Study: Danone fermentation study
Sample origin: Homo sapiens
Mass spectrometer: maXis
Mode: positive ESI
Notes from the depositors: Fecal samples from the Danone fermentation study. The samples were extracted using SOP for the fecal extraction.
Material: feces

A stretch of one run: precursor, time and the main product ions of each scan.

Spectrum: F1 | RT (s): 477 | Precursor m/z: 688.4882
# mz Abund
117.089 1.00
118.099 0.30
175.132 0.82
186.124 0.79
215.145 0.82
233.174 0.33
244.166 0.65
299.732 0.30
479.263 0.34
685.451 0.31

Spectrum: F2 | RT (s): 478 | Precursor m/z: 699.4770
# mz Abund
175.132 0.03
215.144 0.06
233.174 0.04
244.166 0.08
273.189 0.05
302.209 0.04
696.963 0.04
696.999 0.07
697.501 0.08
699.477 1.00

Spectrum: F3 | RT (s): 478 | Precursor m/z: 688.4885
# mz Abund
81.032 0.38
117.091 1.00
151.003 0.24
175.131 0.72
186.130 0.27
215.148 0.33
233.174 0.66
273.189 0.35
423.192 0.30
563.380 0.27

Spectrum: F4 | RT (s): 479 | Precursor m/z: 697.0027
# mz Abund
81.030 0.19
117.091 0.62
186.122 0.50
250.215 0.21
273.192 0.42
575.937 0.22
677.429 0.18
688.968 0.19
694.378 0.25
697.005 1.00

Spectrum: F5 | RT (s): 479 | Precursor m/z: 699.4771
# mz Abund
117.092 0.08
175.134 0.05
186.126 0.04
215.146 0.04
244.181 0.04
306.281 0.04
688.479 0.04
697.000 0.13
697.505 0.08
699.479 1.00

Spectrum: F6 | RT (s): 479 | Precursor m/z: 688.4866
# mz Abund
117.090 1.00
157.101 0.23
175.133 0.82
176.136 0.18
186.125 0.87
215.148 0.42
233.178 0.32
273.192 0.21
291.227 0.19
688.484 0.28

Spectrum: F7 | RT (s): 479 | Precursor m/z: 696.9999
# mz Abund
117.091 1.00
175.132 0.38
233.175 0.43
244.170 0.20
273.183 0.22
337.105 0.23
349.266 0.22
688.992 0.22
695.021 0.42
697.009 0.84

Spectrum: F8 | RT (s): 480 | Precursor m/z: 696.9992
# mz Abund
117.090 0.55
175.138 0.24
186.125 0.20
233.177 0.34
273.697 0.21
302.208 0.54
688.478 0.38
688.998 0.26
694.515 0.24
697.004 1.00

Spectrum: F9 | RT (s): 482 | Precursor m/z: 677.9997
# mz Abund
101.096 0.11
117.090 0.50
175.135 0.41
204.154 0.19
233.173 0.27
262.195 0.20
291.222 0.15
337.106 0.50
365.135 1.00
366.137 0.36

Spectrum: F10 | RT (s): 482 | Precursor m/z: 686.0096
# mz Abund
108.084 0.27
117.090 0.76
175.131 1.00
186.127 0.56
215.140 0.45
233.178 0.59
244.168 0.75
291.212 0.33
505.336 0.36
679.460 0.36

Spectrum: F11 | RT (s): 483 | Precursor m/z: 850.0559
# mz Abund
245.933 0.07
317.931 0.06
319.946 0.05
359.937 0.05
543.969 0.07
675.977 0.18
807.994 1.00
809.002 0.30
847.558 0.05
850.045 0.38

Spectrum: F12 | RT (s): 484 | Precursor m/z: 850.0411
# mz Abund
245.935 0.04
248.919 0.04
291.936 0.05
563.959 0.06
583.974 0.08
655.980 0.06
675.978 0.21
808.003 1.00
809.010 0.29
850.050 0.40
